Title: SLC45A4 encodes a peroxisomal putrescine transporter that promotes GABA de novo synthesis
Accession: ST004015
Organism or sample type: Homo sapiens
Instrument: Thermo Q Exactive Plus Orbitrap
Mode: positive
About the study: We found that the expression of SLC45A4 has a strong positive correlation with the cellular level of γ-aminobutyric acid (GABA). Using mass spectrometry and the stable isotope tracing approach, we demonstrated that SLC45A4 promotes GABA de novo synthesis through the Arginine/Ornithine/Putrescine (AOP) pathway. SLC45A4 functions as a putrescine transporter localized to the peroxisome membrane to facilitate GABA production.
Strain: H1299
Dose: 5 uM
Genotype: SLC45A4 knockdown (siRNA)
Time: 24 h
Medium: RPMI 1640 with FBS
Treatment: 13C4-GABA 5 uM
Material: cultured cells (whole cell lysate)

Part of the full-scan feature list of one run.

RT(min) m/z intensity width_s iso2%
1.43 263.984 4.1e5 16 -
1.43 256.964 3.0e5 16 -
1.44 338.967 1.7e6 15 -
1.44 339.017 8.3e5 17 -
1.44 379.993 6.5e5 15 -
1.45 158.012 1.5e6 28 -
1.45 247.003 9.8e5 18 -
1.45 502.973 4.1e5 11 -
1.45 167.169 2.9e5 14 -
1.45 140.002 1.4e7 20 1
1.45 222.004 9.4e6 17 1
1.45 262.981 6.5e6 15 -
1.45 180.978 5.7e6 17 -
1.45 203.223 2.1e6 10 -
1.45 297.990 1.8e6 16 -
1.45 420.970 1.2e6 14 -
1.45 206.027 9.4e5 20 -
1.45 198.989 7.2e5 19 -
1.45 201.026 7.0e5 18 -
1.45 426.987 4.6e5 14 -
1.45 404.992 3.2e5 14 -
1.45 143.994 3.0e5 21 -
1.46 146.165 6.2e6 13 -
1.46 165.051 5.9e6 26 -
1.46 173.078 8.9e5 13 -
1.46 122.081 4.6e5 14 -
1.46 174.149 4.3e5 14 -
1.46 114.128 3.8e5 14 -
1.46 129.139 3.5e5 13 -
1.46 206.077 3.3e5 27 -
1.46 322.989 3.1e5 16 -
1.47 217.104 6.3e5 10 -
1.48 100.112 8.4e5 20 -
1.48 218.033 7.7e5 23 -
1.48 115.117 4.5e5 15 -
1.48 302.973 3.9e5 17 -
1.49 166.667 1.4e6 14 -
1.49 167.048 8.6e5 26 -
1.49 147.168 4.9e5 13 -
1.49 329.006 3.2e5 15 -
